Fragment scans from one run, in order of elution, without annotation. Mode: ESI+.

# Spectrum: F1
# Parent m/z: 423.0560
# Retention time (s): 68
mz, abundance
110.973, 0.04
115.005, 0.07
121.071, 0.06
162.130, 0.05
187.029, 0.07
203.082, 0.04
212.990, 0.04
213.011, 0.38
226.145, 0.04
226.154, 0.14
231.022, 1.00
249.864, 0.04
289.083, 0.13
329.015, 0.07
329.033, 0.13

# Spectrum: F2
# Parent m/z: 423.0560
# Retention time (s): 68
mz, abundance
96.044, 0.05
99.043, 0.06
110.987, 0.16
115.010, 0.05
118.996, 0.05
128.989, 0.11
133.020, 0.06
140.071, 0.07
154.969, 0.13
154.991, 0.08
166.001, 0.14
187.023, 0.14
187.032, 0.19
188.029, 0.05
193.042, 0.05
197.139, 0.06
213.010, 0.33
214.023, 0.07
231.001, 0.05
231.014, 0.42
231.022, 1.00
232.015, 0.07
232.023, 0.06
232.868, 0.07
239.088, 0.10
263.143, 0.10
268.977, 0.06
330.034, 0.07

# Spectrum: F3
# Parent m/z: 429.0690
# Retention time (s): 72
mz, abundance
100.117, 0.06
151.972, 0.05
152.104, 0.06
153.001, 0.04
160.994, 0.06
177.077, 0.07
203.005, 0.13
209.982, 0.06
216.051, 0.05
218.971, 0.04
219.023, 0.22
219.038, 0.05
224.052, 0.06
237.014, 0.05
237.025, 0.21
237.040, 1.00
238.023, 0.05
238.038, 0.08
267.083, 0.07
273.106, 0.17
299.093, 0.04
300.805, 0.05
306.901, 0.06
309.012, 0.05
369.910, 0.06

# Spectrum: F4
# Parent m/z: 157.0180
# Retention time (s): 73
mz, abundance
72.019, 0.04
72.987, 0.10
85.032, 0.06
87.944, 0.05
97.029, 0.05
99.005, 0.06
109.025, 0.05
110.976, 0.06
110.981, 0.08
111.042, 1.00
111.052, 0.31
112.046, 0.06
126.966, 0.10
127.064, 0.12
130.063, 0.05

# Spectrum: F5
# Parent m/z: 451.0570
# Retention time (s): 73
mz, abundance
97.033, 0.06
121.021, 0.05
128.074, 0.06
169.049, 0.06
181.094, 0.06
182.966, 0.05
202.970, 0.09
231.021, 0.07
237.034, 0.30
237.051, 0.05
253.093, 0.11
258.987, 0.07
259.004, 0.21
259.021, 1.00
259.031, 0.25
260.022, 0.28
279.008, 0.09
283.038, 0.07
288.018, 0.08
311.996, 0.05
330.013, 0.06
351.934, 0.06
415.048, 0.05

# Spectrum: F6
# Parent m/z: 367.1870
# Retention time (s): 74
mz, abundance
121.065, 1.00
166.123, 0.77
167.127, 0.06
280.972, 0.05

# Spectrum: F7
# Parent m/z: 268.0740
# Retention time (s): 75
mz, abundance
115.010, 0.05
119.037, 0.12
136.062, 1.00
136.072, 0.22
143.076, 0.06
172.816, 0.04
177.059, 0.06

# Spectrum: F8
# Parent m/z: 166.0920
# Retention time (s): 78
mz, abundance
77.039, 0.57
91.054, 0.69
93.070, 0.34
103.054, 0.79
104.059, 0.05
121.065, 1.00
122.069, 0.07

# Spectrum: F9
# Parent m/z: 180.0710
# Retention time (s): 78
mz, abundance
120.081, 0.23
120.091, 0.04
121.085, 0.05
121.095, 0.11
122.096, 0.08
134.095, 0.17
135.105, 1.00
136.111, 0.08

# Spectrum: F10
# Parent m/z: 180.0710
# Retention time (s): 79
mz, abundance
120.078, 0.09
120.085, 0.20
121.088, 0.14
122.095, 0.11
122.104, 0.05
134.096, 0.21
134.102, 0.08
135.105, 1.00
136.108, 0.12
162.092, 0.05

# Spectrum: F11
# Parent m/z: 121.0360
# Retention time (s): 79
mz, abundance
77.039, 1.00
78.045, 0.04
91.054, 0.26
102.047, 0.05
103.054, 0.16

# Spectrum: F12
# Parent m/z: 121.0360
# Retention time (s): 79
mz, abundance
77.039, 1.00
78.044, 0.05
91.055, 0.32
94.042, 0.04
102.047, 0.06
103.055, 0.15

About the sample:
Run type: blank
Title: CoverCrop RootExudates LCMS/MS DDA
Accession: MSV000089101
